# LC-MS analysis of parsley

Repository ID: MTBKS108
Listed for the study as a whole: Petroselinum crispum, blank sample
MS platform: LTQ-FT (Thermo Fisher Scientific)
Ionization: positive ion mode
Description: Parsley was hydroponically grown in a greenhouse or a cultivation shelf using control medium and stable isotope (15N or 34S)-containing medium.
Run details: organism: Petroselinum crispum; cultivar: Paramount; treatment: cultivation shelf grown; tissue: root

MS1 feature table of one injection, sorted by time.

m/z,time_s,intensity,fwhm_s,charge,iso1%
561.193,5353,2.0e4,44,-,-
343.236,5353,1.2e4,72,-,-
344.222,5359,1.4e5,25,-,-
892.540,5359,3.2e4,26,-,-
423.253,5359,1.6e4,21,-,-
808.623,5369,1.7e5,50,1,55
534.296,5369,5.4e4,41,-,-
518.321,5369,5.1e4,46,-,-
574.317,5369,5.0e4,40,-,-
1120.593,5369,3.3e4,119,-,-
468.308,5378,3.1e4,29,-,-
848.510,5382,2.9e4,35,-,-
967.416,5382,2.6e4,64,-,-
496.247,5388,1.2e4,39,-,-
551.350,5394,3.0e4,26,-,-
417.239,5394,2.5e4,15,-,-
401.195,5398,6.3e4,26,-,-
394.198,5398,4.6e4,20,-,-
804.490,5398,3.0e4,30,-,-
1124.116,5398,2.9e4,102,-,-
1017.690,5398,2.7e4,30,-,-
410.172,5403,4.4e4,26,-,-
808.420,5408,1.5e5,25,1,45
826.428,5408,2.3e4,31,-,-
235.169,5419,4.7e4,20,-,-
560.317,5419,2.6e4,30,-,-
302.211,5424,1.0e5,25,1,14
357.203,5424,4.4e4,31,-,-
373.177,5424,4.3e4,36,-,-
834.638,5429,1.2e5,31,1,67
747.085,5429,2.8e4,154,-,-
600.330,5429,2.8e4,20,-,-
163.075,5429,2.7e4,15,-,-
675.752,5429,2.6e4,72,-,-
473.252,5433,1.8e5,47,-,-
165.054,5433,6.1e4,25,-,-
962.242,5433,3.5e4,246,-,-
562.072,5433,3.5e4,113,-,-
435.252,5433,3.4e4,41,-,-
614.740,5433,3.1e4,306,-,-
